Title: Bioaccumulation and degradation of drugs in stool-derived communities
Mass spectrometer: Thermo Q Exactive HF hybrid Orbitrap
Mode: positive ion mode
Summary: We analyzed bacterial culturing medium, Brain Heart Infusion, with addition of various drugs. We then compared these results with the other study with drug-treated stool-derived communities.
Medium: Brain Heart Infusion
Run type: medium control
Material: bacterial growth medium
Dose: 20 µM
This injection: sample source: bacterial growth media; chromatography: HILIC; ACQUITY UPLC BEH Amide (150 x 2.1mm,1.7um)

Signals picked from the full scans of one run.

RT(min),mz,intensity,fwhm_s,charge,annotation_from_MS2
0.34,144.982,1.8e8,1,1,
0.34,214.090,1.1e8,2,1,
0.34,141.959,1.1e8,2,1,
0.34,113.964,2.9e7,2,1,
0.34,97.969,1.5e7,1,1,
0.34,105.954,6.9e6,1,-,
0.34,139.963,6.8e6,2,-,
0.34,116.107,6.6e6,1,-,
0.34,123.965,5.5e6,1,-,
0.34,287.889,3.5e7,2,1,
0.34,159.969,2.3e7,2,-,
0.34,305.899,1.5e7,2,1,
0.35,182.985,1.2e8,7,1,
0.35,328.916,2.2e7,3,1,
0.35,163.133,8.4e6,13,1,
0.35,180.990,7.2e6,7,-,
0.35,186.981,6.7e6,6,-,
0.35,139.988,5.1e6,6,-,
0.36,589.397,8.4e6,2,1,C33H57N4OS2+
0.37,385.246,4.2e7,2,1,C19H37N4S2+
0.37,205.144,5.0e6,2,-,
0.38,569.406,7.8e6,2,1,
0.38,87.044,7.6e6,1,-,
0.39,268.202,5.7e6,2,1,
0.40,431.209,7.6e6,2,-,
0.40,211.087,5.5e6,2,-,C13H11N2O+
0.41,137.107,2.1e7,2,-,C8H13N2+
0.41,132.102,1.2e7,5,-,
0.41,390.322,9.2e6,2,1,
0.41,362.290,8.9e6,2,-,
0.41,199.113,8.1e6,2,-,
0.41,327.253,5.3e6,2,-,
0.41,432.238,7.8e7,2,1,
0.41,227.175,4.8e7,2,1,
0.41,415.212,3.3e7,2,1,
0.41,460.270,1.9e7,2,-,C26H38NO6+
0.41,149.117,7.0e6,2,-,
0.42,109.076,9.5e7,2,1,C6H9N2+
0.42,141.959,3.0e7,4,-,
0.42,110.020,3.0e7,6,-,
0.42,123.092,2.1e7,2,1,C7H11N2+
0.42,461.295,1.3e7,2,1,
0.42,138.995,1.1e7,7,-,
0.42,135.102,6.8e6,2,-,
0.42,193.170,5.0e6,2,-,
0.43,241.191,7.9e8,2,1,
0.43,211.144,9.8e7,2,1,
0.43,287.197,6.8e7,2,1,C14H27N2O4+
0.43,259.202,5.8e7,1,1,
0.43,328.916,2.3e7,2,1,
0.43,352.096,1.6e7,2,1,
0.43,287.889,1.2e7,3,1,
0.43,102.128,1.1e7,3,1,C6H16N+
0.43,121.068,1.1e7,2,1,
0.43,271.202,9.6e6,2,1,
0.43,60.297,8.9e6,2,-,
0.43,265.097,7.4e6,2,1,
0.43,111.092,6.3e6,2,-,
0.43,167.118,5.9e6,3,-,
0.43,154.990,5.8e6,7,-,
0.43,60.298,5.8e6,2,-,
0.43,180.102,5.8e6,3,1,
0.43,305.899,5.6e6,3,-,
0.43,84.081,5.5e6,2,-,
0.43,341.207,5.0e6,2,1,
0.43,242.189,5.0e6,2,-,
0.43,257.186,5.0e7,2,1,C13H25N2O3+
0.43,197.129,3.8e7,7,1,
0.43,345.053,8.2e6,3,1,
0.43,60.045,6.6e6,4,-,
0.44,245.129,6.1e7,2,1,
0.44,144.048,7.2e6,5,-,
0.45,229.101,2.9e7,2,1,C10H17N2O2S+
0.45,141.959,1.6e7,3,-,
0.45,152.071,1.0e7,7,1,C8H10NO2+
0.45,156.102,8.4e6,6,1,C8H14NO2+
0.45,329.025,6.3e6,3,-,
0.45,284.139,5.1e6,2,-,
0.46,165.102,1.3e7,3,1,C9H13N2O+
0.46,153.102,1.3e7,6,1,C8H13N2O+
0.46,142.086,1.1e7,7,1,
0.46,338.080,7.6e6,5,1,
0.47,139.087,2.8e7,2,-,C7H11N2O+
0.48,96.045,7.1e6,5,1,
0.50,93.037,2.8e7,1,1,
0.50,197.001,5.6e6,2,-,
0.51,93.037,4.5e7,2,1,
0.51,241.155,1.1e7,3,1,
0.51,74.097,6.9e6,4,-,
0.51,202.144,6.9e6,2,1,C10H20NO3+
0.51,98.512,6.5e6,2,-,
0.52,139.087,3.3e7,3,1,C7H11N2O+
0.52,110.020,1.2e7,3,-,
0.52,195.113,1.1e7,4,1,C10H15N2O2+
0.53,86.060,2.2e7,2,-,
0.53,227.139,8.1e6,3,1,C11H19N2O3+
0.53,181.097,5.4e6,4,1,
0.54,430.201,1.1e7,2,1,C19H32N3O6S+
0.54,114.055,7.4e6,2,1,
0.54,100.076,1.0e8,3,1,
0.54,219.973,5.8e7,2,1,
0.54,118.086,8.5e6,6,-,
0.55,178.946,1.8e7,3,-,
0.55,261.123,8.8e6,2,1,cyclo(tyrosyl-prolyl); C14H16N2O3 [M+H]+
0.56,79.022,3.0e9,1,1,
0.56,61.011,1.2e7,1,-,
0.56,126.494,5.8e6,1,-,
0.57,256.960,8.6e7,7,-,
0.57,144.988,3.1e7,5,-,
0.57,259.202,1.1e7,5,1,
0.57,258.955,7.8e6,5,-,
0.57,254.965,5.3e6,7,-,
0.57,252.123,5.2e6,4,-,C13H18NO4+
0.58,80.025,1.5e8,4,1,
0.58,80.021,5.9e7,2,-,
0.58,61.011,2.5e7,3,-,
0.59,157.035,1.0e9,6,1,C4H13O2S2+
0.60,101.003,6.9e6,5,-,
0.60,62.019,5.2e6,6,-,
0.60,79.022,5.9e9,4,1,
0.61,80.021,5.7e7,6,-,
0.61,63.998,3.0e7,5,-,
0.62,158.035,1.7e7,6,-,
0.62,257.963,5.1e6,5,-,
0.62,79.022,5.7e9,4,1,
0.63,80.025,1.3e8,5,-,
0.63,123.055,8.7e7,4,1,Nicotinamide; C6H6N2O [M+H]+
0.63,61.011,2.4e7,5,-,
0.64,120.048,1.3e7,9,-,
0.64,157.028,5.3e6,2,-,
0.66,79.035,3.8e7,5,-,
0.66,79.010,2.2e7,3,-,
0.67,261.123,1.5e7,4,1,
0.67,273.950,6.7e6,5,-,
0.67,110.060,3.7e7,9,-,C6H8NO+
0.68,218.139,8.0e6,4,-,C10H20NO4+
0.68,169.097,7.3e6,5,-,C8H13N2O2+
0.68,182.129,7.1e6,8,-,C9H16N3O+
0.68,183.113,6.3e6,8,-,C9H15N2O2+
0.69,79.022,3.0e9,2,-,
0.69,126.055,9.4e6,5,-,C6H8NO2+
0.69,167.082,4.9e6,3,-,
0.69,236.963,5.2e6,5,-,
0.70,81.025,5.6e6,2,-,
0.71,219.973,3.6e7,9,1,
0.71,227.139,5.1e6,6,-,
0.71,173.128,4.8e6,6,-,N-(4-acetamidobutyl)acetamide; C8H16N2O2 [M+H]+
0.71,79.009,1.2e7,2,-,
0.71,155.082,6.0e6,4,-,
0.72,86.060,3.0e7,3,1,
0.72,146.081,2.3e7,3,1,
0.74,79.022,1.1e9,2,-,
0.74,193.170,7.9e6,6,1,C12H21N2+
0.75,79.022,7.5e8,2,-,
0.75,98.060,6.1e6,3,1,
0.76,169.076,5.0e6,4,-,
0.77,179.154,1.4e7,6,1,
0.78,79.022,4.4e8,2,-,
0.79,110.020,5.0e6,25,-,
0.79,182.985,2.7e7,15,-,
0.79,314.207,1.2e7,7,1,C15H28N3O4+
0.79,140.071,9.7e6,7,1,C7H10NO2+
0.79,141.959,6.6e6,15,-,
0.80,79.022,4.2e8,3,1,
0.80,165.139,2.4e7,6,1,C10H17N2+
0.80,102.128,9.5e6,7,-,C6H16N+
0.80,213.139,8.7e6,6,1,C14H17N2+
0.81,191.154,8.7e6,5,1,C12H19N2+
0.83,293.113,7.4e6,4,-,
0.83,151.123,2.3e7,2,-,C9H15N2+
0.84,199.123,1.0e7,6,-,C13H15N2+
0.84,102.128,9.1e6,2,-,C6H16N+
0.85,79.022,2.2e8,3,-,
0.85,157.097,5.8e6,5,1,C7H13N2O2+
0.85,81.017,1.1e7,7,-,
0.85,185.092,7.4e6,5,1,
0.86,250.116,7.3e6,4,1,
0.87,79.022,1.8e8,2,-,
0.87,298.097,9.0e7,6,1,5'-methylthioadenosine; C11H15N5O3S [M+H]+
0.87,228.134,6.1e7,6,1,C10H18N3O3+
0.87,211.108,1.3e7,6,1,C10H15N2O3+
0.88,213.123,5.7e6,11,1,C10H17N2O3+
0.88,151.123,3.3e7,5,1,C9H15N2+
0.90,124.087,6.2e6,2,-,C6H10N3+
0.90,88.112,5.2e6,2,-,
0.91,243.134,8.6e6,6,1,C11H19N2O4+
0.92,185.107,1.1e7,6,1,C12H13N2+
0.92,262.119,5.5e6,7,1,C13H16N3O3+
0.92,88.112,4.9e6,2,-,
0.93,61.040,5.5e6,4,-,
0.94,183.092,6.8e6,4,-,
0.94,186.076,6.3e6,7,1,C8H12NO4+
0.95,220.118,5.8e7,4,1,pantothenic acid; C9H17NO5 [M+H]+
0.96,242.100,6.2e6,4,1,
0.98,225.123,1.3e7,10,1,C11H17N2O3+
0.99,242.150,6.6e7,10,1,
0.99,199.108,3.3e7,8,1,C9H15N2O3+
1.00,264.132,1.2e7,10,1,
1.01,132.102,2.2e7,11,-,C6H14NO2+
1.01,411.260,2.0e7,9,1,C20H35N4O5+
